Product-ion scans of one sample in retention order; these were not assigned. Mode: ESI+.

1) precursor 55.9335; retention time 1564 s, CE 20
55.934,1.000 56.237,0.093 56.291,0.093

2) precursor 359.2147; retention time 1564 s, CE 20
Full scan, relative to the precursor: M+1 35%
359.218,1.000 132.901,0.578 281.018,0.467
237.857,0.389 218.864,0.367 128.043,0.300
172.911,0.289 217.924,0.167 47.009,0.100
97.884,0.100

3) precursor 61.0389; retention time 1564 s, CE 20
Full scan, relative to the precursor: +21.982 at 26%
40.765,1.000 52.035,1.000 56.205,1.000

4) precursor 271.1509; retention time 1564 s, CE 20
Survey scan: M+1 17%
224.050,1.000 254.241,0.889 43.055,0.857
160.907,0.603 186.995,0.587 194.940,0.460
247.004,0.159 119.968,0.143 131.109,0.143
239.953,0.143

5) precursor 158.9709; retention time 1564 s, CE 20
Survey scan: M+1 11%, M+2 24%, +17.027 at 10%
55.934,1.000 60.052,1.000 57.799,0.180
59.002,0.180 73.162,0.180 79.810,0.180
82.583,0.180 83.216,0.180 84.598,0.180
86.680,0.180

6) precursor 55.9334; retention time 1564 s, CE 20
55.934,1.000 48.008,0.158

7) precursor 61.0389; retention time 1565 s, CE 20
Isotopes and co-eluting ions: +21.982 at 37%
56.483,1.000

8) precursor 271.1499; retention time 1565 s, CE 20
45.032,1.000 55.934,0.732 254.240,0.714
55.943,0.339 73.073,0.161

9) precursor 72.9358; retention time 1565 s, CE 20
55.934,1.000 55.941,0.806 47.011,0.250
53.893,0.250 60.575,0.250 62.112,0.250
66.530,0.250

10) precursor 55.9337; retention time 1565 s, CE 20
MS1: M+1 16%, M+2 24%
41.428,1.000 42.528,1.000 46.454,1.000
47.679,1.000

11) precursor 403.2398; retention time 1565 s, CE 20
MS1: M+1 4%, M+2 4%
403.238,1.000 89.057,0.640 152.962,0.244
138.008,0.233 181.984,0.233 67.935,0.105
176.069,0.105 194.251,0.105 196.999,0.105
210.052,0.105

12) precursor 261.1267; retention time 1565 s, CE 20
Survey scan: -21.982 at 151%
261.123,1.000 130.977,0.898 56.963,0.780
201.998,0.644 175.042,0.576 51.970,0.153
79.900,0.153 92.938,0.153 157.827,0.153
159.002,0.153

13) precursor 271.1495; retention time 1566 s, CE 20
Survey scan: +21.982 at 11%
59.012,1.000 166.931,0.814 116.990,0.457
254.241,0.371 51.970,0.143 67.095,0.129
85.991,0.129 90.898,0.129 145.189,0.129
173.079,0.129

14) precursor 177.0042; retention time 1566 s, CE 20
55.530,1.000 56.329,1.000 59.018,1.000
66.110,1.000 69.379,1.000 84.367,1.000
89.670,1.000 114.385,1.000 126.122,1.000
153.128,1.000

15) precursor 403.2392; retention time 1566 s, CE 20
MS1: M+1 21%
403.240,1.000 324.388,0.674 139.977,0.400
345.062,0.379 366.934,0.105 127.829,0.095
145.185,0.095 148.036,0.095 189.925,0.095
294.778,0.095

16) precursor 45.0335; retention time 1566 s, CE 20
45.033,1.000 41.623,0.200

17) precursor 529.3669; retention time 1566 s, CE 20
259.132,1.000 387.198,0.919 121.060,0.784
362.917,0.757 72.901,0.243 208.192,0.243
250.163,0.243 314.363,0.243 318.820,0.243
328.069,0.243

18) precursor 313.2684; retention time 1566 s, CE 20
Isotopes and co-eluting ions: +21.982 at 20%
43.054,1.000 140.885,1.000 313.265,0.783
180.983,0.733 155.959,0.533 76.926,0.500
209.963,0.417 57.930,0.150 71.081,0.150
157.845,0.150

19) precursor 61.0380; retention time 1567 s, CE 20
52.463,1.000

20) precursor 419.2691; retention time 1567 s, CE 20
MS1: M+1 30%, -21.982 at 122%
419.274,1.000 359.222,0.671 210.017,0.586
361.235,0.557 279.978,0.514 221.964,0.386
64.940,0.129 93.069,0.129 101.891,0.129
184.993,0.129

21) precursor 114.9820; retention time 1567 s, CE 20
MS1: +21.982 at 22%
56.941,1.000 51.051,0.161 56.244,0.161
62.409,0.161 71.630,0.161 82.756,0.161

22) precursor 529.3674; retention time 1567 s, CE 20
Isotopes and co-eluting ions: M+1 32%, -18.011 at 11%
43.054,1.000 400.849,0.589 486.348,0.375
102.112,0.161 296.110,0.161 307.950,0.161
344.403,0.161 350.203,0.161 441.294,0.161
475.772,0.161

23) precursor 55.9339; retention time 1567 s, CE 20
55.934,1.000 51.148,0.064

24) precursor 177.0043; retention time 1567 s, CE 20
56.964,1.000 117.054,0.976 139.025,0.643
68.005,0.214 129.845,0.214 141.815,0.214
160.038,0.214 164.900,0.214

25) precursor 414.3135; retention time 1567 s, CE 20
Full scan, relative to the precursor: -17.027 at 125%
121.063,1.000 271.154,0.861 57.068,0.646
165.090,0.646 91.055,0.400 274.822,0.354
93.907,0.138 176.202,0.138 188.101,0.138
226.016,0.138

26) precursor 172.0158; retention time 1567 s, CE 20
55.934,1.000 58.967,0.184 99.985,0.184
127.123,0.184 140.000,0.184 151.038,0.184

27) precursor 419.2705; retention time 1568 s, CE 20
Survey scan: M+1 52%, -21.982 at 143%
419.274,1.000 229.986,0.526 176.027,0.456
341.306,0.438 176.885,0.333 160.012,0.175
40.008,0.158 57.926,0.158 66.949,0.158
112.047,0.158

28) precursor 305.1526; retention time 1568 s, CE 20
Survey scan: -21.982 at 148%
305.153,1.000 40.977,0.983 153.954,0.902
57.070,0.672 245.017,0.574 251.076,0.426
206.897,0.148 223.974,0.148 226.976,0.148
256.835,0.148

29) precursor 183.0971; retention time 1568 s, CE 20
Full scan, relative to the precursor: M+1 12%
153.408,1.000 49.562,0.900 57.543,0.900
67.549,0.900 97.019,0.900 101.209,0.900
113.245,0.900 118.672,0.900 143.377,0.900
156.684,0.900

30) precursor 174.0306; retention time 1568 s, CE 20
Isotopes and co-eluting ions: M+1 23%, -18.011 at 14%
42.588,1.000 42.890,1.000 45.174,1.000
63.369,1.000 64.015,1.000 74.127,1.000
87.364,1.000 90.718,1.000 104.277,1.000
107.893,1.000

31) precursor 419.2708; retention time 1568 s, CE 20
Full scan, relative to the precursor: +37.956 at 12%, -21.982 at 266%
419.270,1.000 142.081,0.114 63.930,0.102
135.849,0.102 168.980,0.102 174.056,0.102
175.101,0.102 191.109,0.102 198.874,0.102
255.946,0.102

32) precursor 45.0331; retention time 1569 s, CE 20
40.074,1.000

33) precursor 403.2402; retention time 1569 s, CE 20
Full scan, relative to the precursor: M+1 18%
403.244,1.000 173.913,0.291 110.915,0.048
148.936,0.048 214.015,0.048 229.965,0.048
268.032,0.048 291.836,0.048

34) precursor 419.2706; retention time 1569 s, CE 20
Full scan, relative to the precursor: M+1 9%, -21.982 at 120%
358.862,1.000 419.275,0.873 312.299,0.766
308.369,0.213 58.019,0.192 109.875,0.192
122.850,0.192 178.194,0.192 199.957,0.192
315.077,0.192

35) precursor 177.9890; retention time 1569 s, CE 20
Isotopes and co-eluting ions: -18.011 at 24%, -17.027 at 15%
123.022,1.000 132.902,0.889 147.030,0.844
84.902,0.200 164.927,0.200 167.045,0.200

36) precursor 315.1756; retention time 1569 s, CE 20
215.026,1.000 159.949,0.894 149.905,0.873
205.072,0.745 151.985,0.617 86.929,0.192
119.913,0.192 157.823,0.192 219.910,0.192
267.307,0.192

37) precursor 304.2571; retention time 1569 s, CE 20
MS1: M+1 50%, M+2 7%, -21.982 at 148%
151.975,1.000 43.017,0.977 304.258,0.977
158.968,0.955 156.902,0.886 146.946,0.568
204.068,0.568 44.956,0.205 90.910,0.205
267.091,0.205

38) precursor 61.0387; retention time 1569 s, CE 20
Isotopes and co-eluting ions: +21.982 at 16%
43.985,1.000 43.214,0.188 44.716,0.188

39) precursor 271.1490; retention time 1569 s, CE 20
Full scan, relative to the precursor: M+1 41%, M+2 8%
131.106,1.000 116.990,0.912 45.033,0.684
155.103,0.597 150.933,0.562 208.861,0.298
107.098,0.158 111.144,0.158 125.065,0.158
182.989,0.158

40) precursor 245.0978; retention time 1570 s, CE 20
119.051,1.000 102.949,0.930 41.916,0.674
65.051,0.209 126.052,0.209 150.132,0.209
168.107,0.209 182.194,0.209 239.077,0.209

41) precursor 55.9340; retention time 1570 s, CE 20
55.934,1.000 52.135,0.061 54.272,0.061

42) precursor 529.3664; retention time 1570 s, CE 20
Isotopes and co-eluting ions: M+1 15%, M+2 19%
45.033,1.000 441.314,0.884 233.950,0.651
317.791,0.651 485.335,0.465 471.852,0.442
452.808,0.349 80.069,0.209 133.089,0.209
133.946,0.209

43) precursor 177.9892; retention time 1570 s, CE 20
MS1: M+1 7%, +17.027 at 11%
56.963,1.000 48.820,0.196 67.268,0.196
69.367,0.196 76.992,0.196 77.438,0.196
82.355,0.196 83.167,0.196 100.469,0.196
111.578,0.196

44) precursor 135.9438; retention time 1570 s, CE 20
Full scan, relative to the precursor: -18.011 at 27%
53.038,1.000 54.020,0.107 71.058,0.107
115.072,0.107

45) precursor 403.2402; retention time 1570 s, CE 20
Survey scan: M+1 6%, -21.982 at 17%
403.240,1.000 177.010,0.604 297.238,0.396
361.176,0.286 311.161,0.165 44.065,0.099
47.052,0.099 48.953,0.099 85.882,0.099
91.042,0.099

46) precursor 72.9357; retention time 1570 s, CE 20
55.932,1.000 51.418,0.214 54.403,0.214
55.839,0.214 58.271,0.214 63.679,0.214
64.735,0.214

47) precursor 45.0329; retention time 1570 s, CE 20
40.199,1.000

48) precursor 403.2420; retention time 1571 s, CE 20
403.246,1.000 297.238,0.419 75.094,0.145
106.021,0.145 219.090,0.145 227.145,0.145
304.350,0.145 326.034,0.145 390.302,0.145
398.430,0.145

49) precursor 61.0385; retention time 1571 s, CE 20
41.035,1.000 53.020,1.000 54.650,1.000

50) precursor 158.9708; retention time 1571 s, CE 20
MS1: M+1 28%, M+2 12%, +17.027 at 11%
56.942,1.000 56.964,0.373 55.932,0.358
60.045,0.299 115.045,0.067 145.007,0.067
151.050,0.067

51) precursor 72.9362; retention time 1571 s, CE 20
41.609,1.000 51.942,1.000 61.609,1.000
69.304,1.000

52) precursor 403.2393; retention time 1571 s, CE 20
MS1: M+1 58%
325.960,1.000 403.237,0.809 386.959,0.724
297.273,0.255 52.060,0.192 64.899,0.192
142.141,0.192 212.849,0.192 310.291,0.192
320.045,0.192

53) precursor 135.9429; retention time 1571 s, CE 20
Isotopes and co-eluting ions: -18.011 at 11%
50.092,1.000 76.740,1.000 91.727,1.000
124.363,1.000 124.682,1.000 129.291,1.000

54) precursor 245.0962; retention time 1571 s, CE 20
116.011,1.000 43.055,0.820 124.073,0.820
61.039,0.700 200.234,0.680 44.007,0.540
174.920,0.180 216.071,0.180 223.923,0.180

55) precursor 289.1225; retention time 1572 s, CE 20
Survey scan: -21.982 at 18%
70.956,1.000 181.861,0.738 248.818,0.428
285.279,0.238 60.931,0.214 82.909,0.214
85.991,0.214 114.061,0.214 131.005,0.214
237.854,0.214

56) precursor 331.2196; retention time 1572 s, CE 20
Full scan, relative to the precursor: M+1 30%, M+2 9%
57.070,1.000 180.983,0.917 183.908,0.792
331.222,0.750 203.931,0.639 43.060,0.583
133.916,0.556 209.962,0.556 250.032,0.556
270.978,0.403

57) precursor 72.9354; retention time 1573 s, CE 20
46.159,1.000 58.105,1.000

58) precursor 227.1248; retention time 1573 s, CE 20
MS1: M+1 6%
180.983,1.000 45.032,0.945 61.019,0.164
124.981,0.164

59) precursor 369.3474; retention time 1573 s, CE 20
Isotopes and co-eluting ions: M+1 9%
42.041,1.000 250.002,0.879 61.039,0.803
57.069,0.758 193.194,0.697 369.352,0.545
166.931,0.470 161.130,0.424 291.227,0.348
259.744,0.288

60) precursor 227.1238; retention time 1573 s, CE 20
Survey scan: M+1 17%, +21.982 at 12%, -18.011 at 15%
119.099,1.000 123.017,1.000 195.021,1.000

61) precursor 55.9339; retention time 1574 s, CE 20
55.934,1.000

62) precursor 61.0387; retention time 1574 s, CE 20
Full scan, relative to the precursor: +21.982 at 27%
42.733,1.000 43.877,1.000

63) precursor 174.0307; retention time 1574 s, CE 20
60.984,1.000 57.047,0.897 40.431,0.132
44.855,0.132 45.828,0.132 86.625,0.132
88.602,0.132 96.714,0.132 124.630,0.132
168.086,0.132

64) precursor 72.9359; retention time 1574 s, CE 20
40.426,1.000 44.595,1.000 62.879,1.000

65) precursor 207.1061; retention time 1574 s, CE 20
88.940,1.000 90.028,1.000 183.133,1.000
188.908,1.000

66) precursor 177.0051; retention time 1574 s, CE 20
63.004,1.000 44.561,0.161 49.385,0.161
54.383,0.161 62.864,0.161 89.226,0.161
108.836,0.161 120.741,0.161 123.785,0.161
145.492,0.161

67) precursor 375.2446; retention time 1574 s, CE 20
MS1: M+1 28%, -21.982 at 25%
375.246,1.000 87.043,0.095 280.907,0.090
332.886,0.061 259.085,0.032 49.917,0.022
64.010,0.022 107.998,0.022 245.807,0.022
278.271,0.022

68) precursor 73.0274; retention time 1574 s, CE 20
55.936,1.000 56.936,0.520 56.695,0.120
64.202,0.120 68.046,0.120

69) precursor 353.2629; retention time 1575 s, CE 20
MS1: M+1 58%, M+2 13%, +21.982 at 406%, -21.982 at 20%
73.026,1.000 260.868,0.755 51.939,0.566
295.198,0.396 57.037,0.189 53.967,0.170
87.923,0.170 97.962,0.170 118.048,0.170
124.883,0.170

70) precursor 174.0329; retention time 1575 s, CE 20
72.937,1.000 66.889,0.167 100.086,0.167

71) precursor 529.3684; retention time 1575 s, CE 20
121.062,1.000 400.010,0.769 73.027,0.750
177.109,0.673 362.844,0.596 209.115,0.539
123.104,0.173 139.133,0.173 238.742,0.173
249.269,0.173

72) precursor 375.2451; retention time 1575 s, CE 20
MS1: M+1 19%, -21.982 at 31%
375.246,1.000 314.206,0.057 42.937,0.023
55.006,0.023 129.055,0.023 146.160,0.023
185.057,0.023 233.122,0.023 234.102,0.023
322.073,0.023

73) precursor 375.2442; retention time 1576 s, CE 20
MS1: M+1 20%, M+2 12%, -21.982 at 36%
375.244,1.000 279.001,0.123 284.265,0.113
305.885,0.082 228.926,0.058 66.039,0.031
165.952,0.031 239.194,0.031 241.756,0.031
366.666,0.031

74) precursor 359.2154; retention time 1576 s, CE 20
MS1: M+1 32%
190.910,1.000 341.301,0.978 209.935,0.889
333.810,0.755 359.216,0.533 191.888,0.200
200.981,0.200 221.266,0.200 235.089,0.200
248.872,0.200

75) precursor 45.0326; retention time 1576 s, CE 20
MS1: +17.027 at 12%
44.460,1.000

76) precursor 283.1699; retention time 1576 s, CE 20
45.033,1.000 73.027,0.473 55.053,0.386
69.071,0.195 80.947,0.168 40.026,0.041
42.544,0.041 57.069,0.041 61.672,0.041
119.844,0.041

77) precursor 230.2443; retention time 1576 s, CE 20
151.036,1.000 212.235,0.943 103.071,0.543
107.062,0.257 118.058,0.257 192.804,0.257

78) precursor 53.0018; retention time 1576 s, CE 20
41.410,1.000 45.254,1.000

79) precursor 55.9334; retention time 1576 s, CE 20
55.933,1.000 40.487,0.148

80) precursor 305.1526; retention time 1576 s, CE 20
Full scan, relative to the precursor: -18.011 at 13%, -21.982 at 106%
206.019,1.000 211.034,0.732 150.905,0.714
148.917,0.643 196.991,0.268 93.117,0.161
124.153,0.161 144.877,0.161 190.779,0.161
221.072,0.161

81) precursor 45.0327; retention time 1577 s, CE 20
40.912,1.000

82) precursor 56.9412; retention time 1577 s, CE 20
40.719,1.000 44.373,1.000 44.770,1.000
44.950,1.000 48.709,1.000 52.594,1.000

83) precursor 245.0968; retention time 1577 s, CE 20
76.078,1.000 58.066,0.791 43.053,0.774
245.096,0.677 40.501,0.145 66.082,0.145
79.504,0.145 83.570,0.145 89.620,0.145
119.130,0.145

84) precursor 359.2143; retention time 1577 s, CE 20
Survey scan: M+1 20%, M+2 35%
359.215,1.000 109.106,0.544 220.024,0.485
296.811,0.338 160.962,0.323 45.033,0.147
40.934,0.132 110.028,0.132 144.886,0.132
163.087,0.132

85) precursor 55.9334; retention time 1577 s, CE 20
55.932,1.000 55.912,0.170

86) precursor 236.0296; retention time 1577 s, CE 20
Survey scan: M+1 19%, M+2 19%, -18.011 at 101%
41.039,1.000 159.032,0.696 195.018,0.435
95.981,0.130 125.127,0.130 132.850,0.130
140.176,0.130

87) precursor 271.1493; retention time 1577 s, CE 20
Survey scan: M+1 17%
158.901,1.000 89.058,0.529 121.140,0.132
125.879,0.132 146.956,0.132 200.985,0.132
210.197,0.132 213.175,0.132 233.021,0.132
235.046,0.132

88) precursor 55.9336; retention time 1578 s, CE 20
55.934,1.000 53.132,0.196

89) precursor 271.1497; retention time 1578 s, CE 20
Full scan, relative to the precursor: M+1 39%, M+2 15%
45.032,1.000 243.256,0.765 125.872,0.265
127.989,0.265 149.093,0.265 155.173,0.265
181.991,0.265 192.115,0.265 226.834,0.265

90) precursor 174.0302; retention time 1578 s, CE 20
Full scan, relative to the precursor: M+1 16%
78.995,1.000 132.968,0.683 105.134,0.143
137.901,0.143

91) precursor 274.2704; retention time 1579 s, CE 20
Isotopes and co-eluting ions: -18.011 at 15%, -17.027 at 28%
274.270,1.000 54.945,0.729 150.979,0.531
56.048,0.494 176.988,0.358 42.036,0.271
170.069,0.111 268.217,0.111

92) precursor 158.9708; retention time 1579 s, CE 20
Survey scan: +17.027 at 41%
54.947,1.000 56.942,1.000 55.933,0.893
56.964,0.768 53.939,0.428 85.886,0.161
98.882,0.161 152.921,0.161

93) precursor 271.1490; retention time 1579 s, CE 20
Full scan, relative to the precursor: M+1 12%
124.953,1.000 45.032,0.808 73.953,0.711
120.952,0.673 45.950,0.173 165.865,0.173
198.201,0.173 233.256,0.173 239.882,0.173
252.281,0.173

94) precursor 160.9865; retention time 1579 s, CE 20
90.949,1.000 55.934,0.800 48.532,0.200
52.099,0.200 60.233,0.200 93.166,0.200
107.570,0.200 114.418,0.200 121.446,0.200
126.599,0.200

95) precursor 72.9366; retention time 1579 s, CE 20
55.935,1.000 61.533,0.214 64.162,0.214
64.678,0.214

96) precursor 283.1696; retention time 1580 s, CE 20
45.033,1.000 57.068,0.312 69.068,0.217
71.084,0.202 196.003,0.162 172.857,0.156
41.043,0.150 165.160,0.113 192.976,0.107
111.079,0.095

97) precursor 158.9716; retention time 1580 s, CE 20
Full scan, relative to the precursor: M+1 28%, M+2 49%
56.941,1.000 56.963,0.720 70.958,0.488
90.946,0.415 92.935,0.110 103.927,0.110

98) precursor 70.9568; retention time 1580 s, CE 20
55.934,1.000 49.830,0.143 59.612,0.143
61.540,0.143 66.397,0.143

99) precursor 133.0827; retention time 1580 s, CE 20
57.934,1.000 47.259,0.250 53.672,0.250
64.808,0.250 92.732,0.250 109.098,0.250
119.404,0.250 126.826,0.250

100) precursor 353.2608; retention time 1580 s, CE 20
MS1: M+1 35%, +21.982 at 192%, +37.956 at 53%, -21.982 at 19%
44.012,1.000 45.035,0.826 272.842,0.623
112.927,0.594 57.906,0.130 127.961,0.130
139.010,0.130 166.963,0.130 184.237,0.130
216.811,0.130

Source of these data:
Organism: Homo sapiens
MS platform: Bruker TIMS tof MS
Extract: FASP filtrate
Material: urine
This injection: factor: Metabolite peak Area; sample source: Urine; chromatography: Reversed phase; Bruker Intensity Solo 1.8 C18-2 (2.1 × 100 mm 1.8 μm 90 Å)
Study: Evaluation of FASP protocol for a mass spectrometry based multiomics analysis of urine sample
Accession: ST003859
